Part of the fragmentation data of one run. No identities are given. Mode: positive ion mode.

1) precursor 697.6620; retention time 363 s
m/z	int
128.9405	22
183.1355	10
288.9111	36
296.8563	12
336.1089	9
340.8572	9
358.8556	13
360.3193	100
361.3221	32
378.9639	15
461.8189	9
514.0748	12
626.8122	9
628.3376	14

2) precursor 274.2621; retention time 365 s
m/z	int
88.0569	11
90.9587	7
106.0678	12
117.0521	9
163.0348	8
185.0790	5
200.9139	7
201.0482	7
204.0822	8
254.2404	19
256.2517	6
274.2660	100

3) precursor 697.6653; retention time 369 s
m/z	int
90.9565	18
115.0701	9
128.9357	15
158.9522	16
226.9421	22
232.9045	20
295.9590	11
298.9014	10
360.3182	100
361.2119	11
361.3209	30
362.2343	10
530.8577	10
693.3115	11

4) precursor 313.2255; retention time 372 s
m/z	int
109.0415	8
135.1042	10
156.0615	13
163.1335	9
177.0368	8
184.0956	8
185.0222	13
206.8937	8
240.0935	11
245.0999	9
265.0187	9
268.0865	100
269.0914	7
286.0952	8

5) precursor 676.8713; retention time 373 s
m/z	int
83.0646	8
90.9572	25
128.9373	18
158.9480	15
191.0181	8
200.9395	88
201.9350	10
226.9368	9
253.0911	9
254.2326	8
262.9149	8
336.1169	100
336.9258	13
337.1196	25

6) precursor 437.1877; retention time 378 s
m/z	int
83.0413	8
122.9352	7
128.9344	15
142.9485	10
156.9457	8
163.0931	7
184.8707	10
247.9951	10
288.1487	7
291.1884	7
300.8756	8
311.1335	7
375.2175	9
437.1878	100

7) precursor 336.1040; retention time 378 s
m/z	int
83.0650	92
85.0815	48
93.0523	23
95.0673	100
97.0455	47
97.0836	79
100.0576	32
107.0674	36
109.0821	25
114.0705	26
121.0886	22
135.0999	83
221.2169	25
303.2949	22

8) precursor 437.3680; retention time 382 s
m/z	int
81.0490	40
140.9491	36
149.1190	100
174.9730	41
175.1369	33
199.1302	35
210.1747	63
303.1035	34
304.9694	34
313.9832	38
371.1935	31
374.9582	31
387.3137	29
405.3228	35

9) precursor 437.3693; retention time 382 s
m/z	int
95.0682	100
121.0490	90
128.9364	67
156.9397	61
160.0032	51
176.9459	53
184.8751	90
210.1817	58
218.1755	51
241.9118	68
320.8428	58
358.3159	57
367.2859	57
374.2911	57

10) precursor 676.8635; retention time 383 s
m/z	int
158.9466	7
200.9401	100
266.8994	8
336.1140	56
336.1808	8
336.9246	21
337.1008	7
337.1271	12
338.3366	16
339.1093	8
391.2119	7
402.2860	7
413.2308	9
472.9064	7

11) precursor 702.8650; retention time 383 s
m/z	int
121.0850	7
193.0679	7
209.0997	8
226.9399	100
320.8510	9
355.0656	7
362.8477	7
362.9214	17
365.1256	12
366.1228	7
378.9165	8
469.4530	10
498.8864	7
500.8258	8

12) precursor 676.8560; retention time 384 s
m/z	int
90.9568	16
128.9370	16
155.0934	8
200.9398	100
211.0251	7
226.9426	8
240.2196	9
335.9847	9
336.1154	48
336.9235	36
338.3400	9
407.1834	10
556.8254	9
615.2324	8

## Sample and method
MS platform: maXis
Method: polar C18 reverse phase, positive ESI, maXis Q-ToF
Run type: pooled QC
Study: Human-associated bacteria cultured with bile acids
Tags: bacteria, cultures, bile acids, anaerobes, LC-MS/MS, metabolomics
